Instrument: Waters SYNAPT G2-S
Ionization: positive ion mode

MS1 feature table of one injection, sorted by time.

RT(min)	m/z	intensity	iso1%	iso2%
9.17	131.079	1.6e2	-	-
9.17	262.856	1.6e2	-	-
9.17	139.106	1.6e2	-	-
9.18	233.079	3.3e2	-	-
9.18	225.107	3.2e2	-	-
9.18	209.149	3.0e2	-	-
9.18	290.859	1.4e2	-	-
9.18	359.210	1.4e2	-	-
9.18	230.139	1.3e2	-	-
9.20	292.945	4.4e2	-	-
9.20	236.161	3.4e2	-	-
9.20	447.300	3.2e2	-	-
9.20	111.037	2.0e2	-	-
9.20	179.100	1.7e2	-	-
9.20	192.937	1.3e2	-	-
9.25	87.997	3.8e2	-	-
9.25	138.983	2.9e2	-	-
9.25	183.110	2.3e2	-	-
9.26	262.110	2.9e2	-	-
9.26	393.123	2.4e2	-	-
9.26	161.127	1.7e2	-	-
9.26	239.123	1.3e2	-	-
9.28	315.086	4.0e2	-	-
9.28	157.079	3.7e2	-	-
9.28	221.069	3.3e2	-	-
9.28	397.171	2.2e2	-	-
9.28	101.957	2.1e2	-	-
9.28	163.107	2.0e2	-	-
9.28	281.097	1.9e2	-	-
9.28	149.053	1.5e2	-	-
9.29	172.972	3.2e2	-	-
9.29	227.124	2.6e2	-	-
9.29	232.987	1.7e2	-	-
9.29	236.936	1.4e2	-	-
9.29	237.108	1.0e2	-	-
9.31	415.238	3.4e2	-	-
9.31	90.500	2.1e2	-	-
9.31	279.159	2.1e2	-	-
9.31	268.908	1.9e2	-	-
9.32	236.165	3.4e2	-	-
9.32	284.237	3.1e2	-	-
9.32	133.058	2.5e2	-	-
9.32	127.972	2.3e2	-	-
9.32	126.954	2.2e2	-	-
9.32	265.177	2.0e2	-	-
9.32	232.888	2.0e2	-	-
9.32	387.204	1.8e2	-	-
9.32	317.052	1.4e2	-	-
9.32	88.995	1.3e2	-	-
9.34	195.133	1.9e2	-	-
9.34	122.957	1.6e2	-	-
9.35	286.957	4.5e2	-	-
9.35	146.974	3.9e2	-	-
9.35	351.242	3.3e2	-	-
9.35	151.916	2.5e2	-	-
9.35	429.245	2.2e2	-	-
9.35	481.325	1.1e2	-	-
9.37	257.169	4.0e2	-	-
9.37	219.051	2.4e2	-	-
9.37	167.100	2.0e2	-	-
9.37	207.171	1.4e2	-	-
9.37	184.109	1.2e2	-	-
9.39	183.106	2.9e2	-	-
9.39	111.962	2.6e2	-	-
9.39	199.145	2.3e2	-	-
9.39	119.079	1.8e2	-	-
9.42	235.128	4.4e2	-	-
9.42	285.168	3.0e2	-	-
9.42	140.986	2.5e2	-	-
9.42	255.154	2.1e2	-	-
9.42	149.128	2.0e2	-	-
9.42	92.959	1.8e2	-	-
9.42	249.181	1.6e2	-	-
9.47	185.110	2.6e2	-	-
9.47	267.194	1.9e2	-	-
9.47	220.204	1.4e2	-	-
9.50	145.029	3.0e2	-	-
9.50	112.960	2.8e2	-	-
9.50	251.161	2.2e2	-	-
9.50	124.949	1.9e2	-	-
9.50	125.089	1.6e2	-	-
9.52	323.081	3.9e2	-	-
9.52	207.131	3.5e2	-	-
9.52	245.135	3.4e2	-	-
9.52	77.031	3.1e2	-	-
9.52	175.106	3.0e2	-	-
9.52	213.885	2.1e2	-	-
9.52	397.170	2.1e2	-	-
9.52	241.157	1.9e2	-	-
9.52	174.123	1.9e2	-	-
9.52	236.935	1.2e2	-	-
9.55	199.175	3.9e2	-	-
9.55	104.063	2.6e2	-	-
9.55	109.963	2.0e2	-	-
9.55	162.096	1.2e2	-	-
9.57	222.124	2.7e2	-	-
9.57	131.078	1.5e2	-	-
9.59	371.206	4.5e2	-	-
9.59	171.146	4.2e2	-	-
9.59	174.143	3.3e2	-	-
